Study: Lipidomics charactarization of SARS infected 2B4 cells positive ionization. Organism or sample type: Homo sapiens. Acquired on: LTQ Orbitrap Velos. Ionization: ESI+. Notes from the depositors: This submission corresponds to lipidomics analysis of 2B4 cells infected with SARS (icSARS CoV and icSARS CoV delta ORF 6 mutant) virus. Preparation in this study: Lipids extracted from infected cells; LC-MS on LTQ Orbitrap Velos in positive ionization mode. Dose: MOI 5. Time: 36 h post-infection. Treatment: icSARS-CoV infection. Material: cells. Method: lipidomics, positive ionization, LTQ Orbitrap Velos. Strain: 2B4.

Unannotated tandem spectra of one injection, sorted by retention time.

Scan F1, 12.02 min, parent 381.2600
363.232/100
280.158/65
185.084/43
279.143/28
335.300/25
281.194/20
261.198/18
364.306/16
345.219/16
362.234/15
325.168/14
353.205/12
321.241/12
307.213/10

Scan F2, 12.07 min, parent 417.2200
119.051/100
120.053/69
297.097/28
399.182/26
121.045/19
296.091/17
279.083/9
126.979/8
400.188/6
295.111/6
133.006/5
278.147/5
361.154/5
400.964/5

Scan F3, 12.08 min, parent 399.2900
119.044/100
381.165/18
279.081/12
111.002/10
299.125/9
128.967/6
132.987/4
363.199/4
343.116/4

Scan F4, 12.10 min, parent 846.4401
661.522/100
811.433/37
828.312/33
829.361/30
564.188/13
731.561/10
793.481/10
562.257/10
745.505/8
737.421/6
759.550/5
605.665/5
432.236/5
660.055/5

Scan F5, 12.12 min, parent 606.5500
606.558/100
597.532/37
589.277/33
265.210/30
266.184/22
571.296/18
267.300/16
588.311/15
532.630/11
268.236/10
541.415/7
247.229/7
499.115/7
321.218/7

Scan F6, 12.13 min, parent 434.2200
119.036/100
283.092/72
417.204/71
416.245/57
253.081/57
284.080/46
254.090/40
120.010/38
399.208/17
323.055/17
300.104/16
299.102/9
415.282/9
398.077/8

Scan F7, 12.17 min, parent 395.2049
225.068/100
155.045/19
377.173/17
321.144/8
261.067/5
349.203/5
245.055/4
255.076/4
359.196/3
335.214/3
132.992/3

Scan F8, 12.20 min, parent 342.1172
133.017/100
324.153/71
98.008/56
116.009/50
323.189/50
97.011/47
265.097/47
151.026/32
150.037/25
235.060/21
266.097/20
325.219/17
236.060/17
285.153/12

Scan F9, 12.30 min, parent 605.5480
605.540/100
265.217/45
267.225/17
588.336/15
575.174/14
587.322/13
321.270/10
531.534/10
596.794/10
247.158/9
549.358/5
341.249/5
570.323/5
135.035/4

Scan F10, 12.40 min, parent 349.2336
279.137/100
249.134/63
331.211/17
321.237/6
319.216/5

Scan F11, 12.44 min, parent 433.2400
416.217/100
398.199/72
415.226/26
266.141/7
387.253/7
397.176/6
192.044/5
191.057/5
342.162/5
377.130/5
320.877/4
119.032/4
283.156/4
265.125/4

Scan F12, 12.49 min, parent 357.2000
319.223/100
249.146/48
221.151/43
357.197/20
320.226/8
287.120/6
321.230/6
217.043/6
291.228/5
285.861/3

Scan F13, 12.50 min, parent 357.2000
319.214/100
320.200/20
287.101/13
321.200/7
339.168/3

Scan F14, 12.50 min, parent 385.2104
349.234/100
249.145/67
285.122/38
279.156/26
221.150/16
385.211/9
331.223/9
179.067/8
261.146/8
297.166/4
119.085/4
321.239/3
319.224/3

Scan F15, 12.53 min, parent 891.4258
873.380/100
874.619/100
856.517/94
755.485/58
831.582/39
706.639/33
835.347/21
828.551/12
838.413/12
832.432/12
846.277/11
881.923/10
631.666/10
803.434/10

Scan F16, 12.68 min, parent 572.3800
555.384/100
554.274/18
512.375/13
542.364/8
537.312/7
526.284/4
387.374/4
536.240/4
287.150/4
327.261/3
328.241/3
286.180/3

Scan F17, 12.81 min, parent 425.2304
119.071/100
215.085/21
291.157/20
275.141/19
133.013/13
161.119/11
408.341/11
187.056/7
141.043/7
233.080/6
151.054/5
407.253/5
390.339/4
171.099/4

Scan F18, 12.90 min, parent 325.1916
269.122/100
135.036/65
307.173/27
173.081/10
293.164/4
283.169/3
297.147/3

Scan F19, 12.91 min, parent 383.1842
119.031/100
365.174/46
347.152/27
215.018/24
233.048/21
327.099/10
132.989/9
173.006/9
157.034/8
203.024/7
313.057/7
187.045/6
249.072/6
355.154/5

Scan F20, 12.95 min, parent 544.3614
526.319/100
514.329/92
527.343/63
496.316/51
471.279/8
403.237/8
509.345/8
536.115/6
535.189/5
501.395/5
498.330/5
484.378/4
508.323/4
513.355/4

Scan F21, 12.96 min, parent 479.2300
461.142/100
462.177/77
228.081/22
227.077/20
470.503/13
423.209/13
405.192/12
443.170/10
433.331/9
409.240/9
419.197/7
463.020/6
226.052/4
385.042/4

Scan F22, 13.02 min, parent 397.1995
119.041/100
379.208/72
247.077/44
201.079/32
133.006/30
263.085/26
171.079/10
361.212/8
351.215/8
199.078/7
183.053/7
380.261/6
341.147/6
229.072/6

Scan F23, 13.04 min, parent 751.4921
691.469/100
734.490/82
733.568/10
721.226/10
364.212/7
365.238/5
390.277/5
391.263/4
388.346/3

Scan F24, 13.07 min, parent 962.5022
777.429/100
493.261/69
945.573/27
209.047/5

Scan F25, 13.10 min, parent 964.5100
779.474/100
494.261/58
778.482/48
947.441/43
495.346/32
493.317/32
946.541/16
929.752/12
777.540/9
739.458/4
817.202/4
209.163/4
829.542/4
949.147/3

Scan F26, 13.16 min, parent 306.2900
257.265/100
287.279/38
122.050/15
256.266/8
258.255/6
123.058/5

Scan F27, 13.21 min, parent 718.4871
183.992/100
577.516/48
701.434/31
700.373/11
658.403/4

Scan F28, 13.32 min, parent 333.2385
315.196/100
233.129/70
263.136/41
303.195/18
277.136/18
314.263/16
287.174/15
305.169/12
333.239/10
297.192/9
127.031/8
291.164/7
316.166/7
249.125/6

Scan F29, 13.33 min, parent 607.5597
590.371/100
353.191/72
352.196/51
589.347/50
551.328/31
572.322/24
577.415/19
561.321/13
579.376/10
547.306/9
571.399/7
305.243/6
395.178/6
499.142/5

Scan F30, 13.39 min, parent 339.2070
283.124/100
321.190/20
295.143/19
239.074/13
277.145/7
303.220/7
269.098/6
279.137/5
253.080/3
265.152/3

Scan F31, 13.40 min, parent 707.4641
690.443/100
647.453/98
677.260/12
184.005/6
691.044/4
689.481/3

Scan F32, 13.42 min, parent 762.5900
184.010/100
577.526/57
184.988/29
186.011/11
745.393/11
744.393/7
727.302/6
621.518/4
719.484/4

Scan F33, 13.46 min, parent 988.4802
971.568/100
493.239/97
519.260/78
803.411/60
928.639/33
737.326/20
970.584/14
235.017/10
927.752/9
953.643/4
926.520/4
569.400/3

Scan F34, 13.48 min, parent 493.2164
471.797/100
475.300/60
476.210/43
184.008/31
325.134/26
474.299/22
437.205/19
134.978/19
209.040/18
457.255/14
239.093/12
430.654/11
327.136/10
477.024/9

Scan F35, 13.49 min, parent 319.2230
249.112/100
301.159/18
221.119/18
291.212/11
263.113/6

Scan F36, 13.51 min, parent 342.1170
133.036/100
324.151/55
151.031/29
266.063/26
323.189/24
285.128/21
178.031/14
98.001/10
325.167/10
281.140/10
286.099/10
248.086/9
235.043/7
193.139/6

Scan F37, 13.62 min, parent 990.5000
955.472/100
777.445/7
787.438/7
493.257/6
973.722/6
805.407/6
937.531/4

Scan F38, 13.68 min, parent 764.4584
729.345/100
271.007/51
747.465/33
156.960/25
704.451/14
385.056/11
623.495/8
499.108/6
229.029/4
687.346/4
403.220/4

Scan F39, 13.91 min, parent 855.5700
795.562/100
838.555/87
837.590/68
794.621/19
793.594/4
796.240/3

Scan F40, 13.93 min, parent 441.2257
119.062/100
321.118/52
423.289/27
243.058/19
367.207/12
424.298/10
145.080/9
397.200/9
133.003/8
385.205/7
315.189/7
381.232/7
405.298/5
395.222/4

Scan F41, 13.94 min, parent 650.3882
633.339/100
615.291/56
577.278/46
632.585/12
559.267/12
447.157/4
604.382/3
650.381/3
616.148/3

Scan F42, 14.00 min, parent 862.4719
827.409/100
845.440/13
844.405/6
677.548/6
726.534/3

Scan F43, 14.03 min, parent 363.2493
303.199/100
293.129/29
331.202/15
345.196/11
263.139/8
233.115/5
307.071/4

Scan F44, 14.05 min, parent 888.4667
493.263/100
777.418/79
703.407/44
737.313/27
871.400/12
419.212/10
569.363/7

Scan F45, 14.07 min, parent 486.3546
399.218/100
469.357/20
385.158/14
386.244/12
468.302/12
450.280/9
413.239/5
292.098/4
387.103/4
451.301/3
456.356/3
478.005/3

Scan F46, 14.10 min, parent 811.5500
794.513/100
751.523/81
793.591/73
750.623/18
795.225/5
752.189/3
749.585/3

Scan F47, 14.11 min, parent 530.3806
132.076/100
389.267/55
513.313/43
512.351/32
521.249/25
500.819/21
459.258/19
522.084/15
495.288/15
259.135/14
436.970/6
486.391/6
388.318/6
387.297/6

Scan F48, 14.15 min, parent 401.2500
201.077/100
199.073/89
200.075/53
101.096/38
98.984/31
143.010/26
145.014/21
301.161/14
308.192/14
189.000/12
96.027/10
371.064/10
139.818/10

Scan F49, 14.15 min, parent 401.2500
301.152/100
300.149/48
299.148/21
199.041/8
201.038/8
200.043/6

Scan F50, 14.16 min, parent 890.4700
779.415/100
494.256/85
705.411/55
495.231/53
873.469/36
493.233/35
739.353/25
704.394/24
778.420/22
855.449/18
738.408/17
872.479/15
420.218/8
421.324/5

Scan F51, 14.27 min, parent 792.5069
749.475/100
651.536/32
607.540/13
183.984/5
705.448/3
750.229/3

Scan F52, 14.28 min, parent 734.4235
717.432/100
183.994/88
716.299/10
493.240/9
549.441/6
704.366/3
185.048/3

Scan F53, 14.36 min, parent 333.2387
263.119/100
315.203/93
303.202/34
233.128/20
314.234/18
277.100/18
287.165/13
305.150/10
249.115/7
297.183/6
270.234/6
316.149/5
291.202/5
259.142/5

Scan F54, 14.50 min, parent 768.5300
751.534/100
627.563/14
708.494/11
750.769/6

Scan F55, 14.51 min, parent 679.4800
662.461/100
619.471/23
661.544/18
663.122/5
618.484/4

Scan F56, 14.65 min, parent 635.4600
618.418/100
617.512/56
575.427/11
619.139/4

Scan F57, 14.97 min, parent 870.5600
103.039/100
104.042/15
247.205/12
291.232/11
248.208/10
292.235/8
147.065/8
133.086/7
121.065/7
147.080/5
105.043/4
293.238/3
165.090/3

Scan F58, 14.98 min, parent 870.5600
853.568/100
810.573/31
291.168/15
235.056/15
852.609/13
292.154/13
703.328/10
236.121/9
279.063/7
335.243/7
870.560/7
336.275/7
496.064/6
293.137/6

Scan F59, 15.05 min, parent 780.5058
763.509/100
720.520/68
291.178/16
235.031/12
335.221/8
719.533/6
279.073/5
762.501/5
637.368/5
764.302/4
247.131/4
323.089/3

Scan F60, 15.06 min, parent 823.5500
763.548/100
806.556/50
807.547/16
291.202/8
235.052/7
335.229/4
279.092/3
